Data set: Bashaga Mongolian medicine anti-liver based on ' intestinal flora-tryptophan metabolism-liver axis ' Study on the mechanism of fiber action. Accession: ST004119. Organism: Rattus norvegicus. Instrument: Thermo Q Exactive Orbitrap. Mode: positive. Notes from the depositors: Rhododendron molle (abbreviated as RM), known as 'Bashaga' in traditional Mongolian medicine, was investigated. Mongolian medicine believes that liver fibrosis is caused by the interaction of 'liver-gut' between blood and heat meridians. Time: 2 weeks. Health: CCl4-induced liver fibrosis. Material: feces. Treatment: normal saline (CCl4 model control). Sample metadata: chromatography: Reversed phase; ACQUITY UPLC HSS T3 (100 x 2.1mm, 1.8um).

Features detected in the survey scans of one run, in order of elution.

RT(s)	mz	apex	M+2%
341	415.2118	6.7e5	-
341	137.0599	6.3e5	-
341	470.3324	6.1e5	-
341	383.3274	5.1e5	-
341	316.3212	4.9e5	-
341	283.2423	4.7e5	-
341	388.3058	4.5e5	-
341	200.2469	4.5e5	-
341	172.1697	4.5e5	-
341	484.3636	3.8e5	-
341	513.3195	3.7e5	-
341	451.3207	2.7e5	-
341	603.3641	2.6e5	-
341	235.6326	2.2e5	-
341	489.3207	2.1e5	-
341	486.2303	2.0e5	-
341	360.2275	1.8e5	-
341	259.2059	1.6e5	-
343	356.2796	2.3e6	-
343	582.3428	1.5e6	-
343	572.3643	1.4e6	-
343	261.2215	1.1e6	-
343	369.3477	6.4e5	-
343	332.3160	5.3e5	-
343	577.3187	2.7e5	-
343	555.3372	2.4e5	-
343	163.0755	2.2e5	-
343	240.2687	2.0e5	-
343	164.0671	1.8e5	-
345	199.1695	4.1e5	-
345	307.2634	3.6e5	-
345	181.1589	3.3e5	-
345	243.2110	3.2e5	-
345	387.1993	3.2e5	-
345	329.2477	2.7e5	-
345	121.1015	2.7e5	-
345	137.1327	1.7e5	-
345	125.0964	1.5e5	-
347	382.2438	1.3e6	-
347	313.2737	1.1e6	-
347	284.2949	8.7e5	-
347	449.2664	8.1e5	-
347	161.1327	6.4e5	-
347	175.1484	6.2e5	-
347	272.2949	6.1e5	-
347	193.1590	6.1e5	-
347	207.1746	6.0e5	-
347	293.2476	5.1e5	-
347	406.3432	4.9e5	-
347	179.1433	4.8e5	-
347	385.2373	4.6e5	-
347	165.1277	4.5e5	-
347	133.1014	4.4e5	-
347	211.1695	4.2e5	-
347	163.1483	4.1e5	-
347	540.2654	3.8e5	-
347	200.2276	3.8e5	-
347	225.1851	3.7e5	-
347	185.1539	3.5e5	-
347	396.2421	3.0e5	-
347	197.1538	3.0e5	-
347	183.1383	2.7e5	-
347	169.1225	2.7e5	-
347	221.2265	2.6e5	-
347	153.1276	2.5e5	-
347	111.1173	2.4e5	-
347	151.1119	2.4e5	-
347	171.1382	2.3e5	-
347	411.2066	2.2e5	-
347	179.1796	2.0e5	-
347	155.1069	1.7e5	-
347	137.0963	1.6e5	-
349	317.2478	1.6e6	-
349	369.2614	1.6e6	-
349	441.3730	1.6e6	-
349	467.2773	1.3e6	-
349	441.3369	1.1e6	-
349	423.3623	9.9e5	-
349	407.3311	7.8e5	-
349	489.2312	6.5e5	-
349	367.2998	6.3e5	-
349	642.3694	4.2e5	-
349	507.2698	4.0e5	-
349	424.3290	2.9e5	-
349	112.5200	2.7e5	-
349	486.2920	2.3e5	-
349	253.2164	2.2e5	-
349	231.1747	2.1e5	-
349	112.9672	1.9e5	-
349	261.1852	1.6e5	-
349	130.1542	1.5e5	-
352	443.3524	1.9e6	-
352	333.1675	1.1e6	-
352	255.1229	8.0e5	-
352	237.1123	7.8e5	-
352	209.1175	7.6e5	-
352	189.1640	6.7e5	-
352	177.1640	4.6e5	-
352	293.1750	4.3e5	-
352	554.2812	4.1e5	-
352	203.1797	3.9e5	-
352	329.2688	3.6e5	-
352	219.1382	3.5e5	-
352	492.3538	2.7e5	-
352	265.1800	2.0e5	-
352	221.1902	1.9e5	-
352	191.1795	1.7e5	-
352	531.3296	1.6e5	-
354	375.2897	2.3e6	-
354	439.3209	2.1e6	-
354	256.3000	1.9e6	-
354	311.2581	1.4e6	-
354	339.2674	1.2e6	-
354	716.3697	1.1e6	-
354	410.2175	6.3e5	-
354	304.3001	6.0e5	-
354	671.4126	5.3e5	-
354	721.3250	4.4e5	-
354	200.2278	3.6e5	-
354	347.2793	3.2e5	-
354	426.4053	3.2e5	-
354	167.1432	3.0e5	-
354	239.1433	2.8e5	-
354	296.2951	2.1e5	-
354	247.1693	2.1e5	-
354	125.1328	1.9e5	-
354	447.3470	1.9e5	-
354	321.2579	1.5e5	-
354	201.2345	1.5e5	-
354	413.3410	1.5e5	-
356	335.2581	1.7e6	-
356	453.3366	1.4e6	-
356	647.5092	9.8e5	-
356	471.3474	8.4e5	-
356	669.4910	7.3e5	-
356	408.2514	7.2e5	-
356	285.2425	6.3e5	-
358	401.2324	7.3e5	-
358	415.3210	6.8e5	-
358	464.3195	5.1e5	-
358	307.2269	4.8e5	-
358	804.4581	4.0e5	-
358	441.2254	2.4e5	-
358	809.4141	1.9e5	-
358	661.4053	1.8e5	-
360	418.3316	2.1e6	-
360	266.2843	1.3e6	-
360	487.3420	9.0e5	-
360	343.2634	8.9e5	-
360	459.3472	7.6e5	-
360	528.3171	6.7e5	-
360	270.2793	5.4e5	-
360	427.3539	5.4e5	-
360	289.1799	3.4e5	-
360	344.3162	3.3e5	-
360	409.3104	3.0e5	-
360	365.2299	2.9e5	-
360	598.3376	2.3e5	-
360	351.2526	2.3e5	-
360	325.2375	1.8e5	-
362	421.3177	2.1e6	-
362	337.2525	1.4e6	-
362	468.3085	1.4e6	-
362	575.4893	8.2e5	-
362	427.3210	7.9e5	-
362	407.3019	5.7e5	-
362	449.3349	3.7e5	-
362	327.2682	3.6e5	-
362	414.2154	2.9e5	-
362	393.3140	1.9e5	-
362	449.3490	1.6e5	-
364	358.2951	1.3e6	-
364	616.4263	6.7e5	-
364	146.0602	6.3e5	-
364	192.0655	4.5e5	-
364	438.2617	4.1e5	-
364	381.3151	3.7e5	-
364	215.1796	3.1e5	-
364	247.1406	3.0e5	-
367	582.3426	1.0e6	-
367	305.2112	6.1e5	-
367	205.1588	4.5e5	-
367	233.1900	3.4e5	-
367	245.1900	2.9e5	-
367	111.5413	2.5e5	-
367	112.5200	2.5e5	-
367	495.1267	1.9e5	-
367	191.1068	1.7e5	-
369	111.0396	2.3e6	-
369	119.0859	1.9e6	-
369	323.2218	1.9e6	-
369	333.2425	6.9e5	-
369	389.3163	6.6e5	-
369	346.3317	5.2e5	-
369	162.0551	4.2e5	-
369	397.2009	3.2e5	-
369	208.0606	2.7e5	-
369	225.0296	2.4e5	-
369	107.0861	1.9e5	-
369	331.7085	1.5e5	-
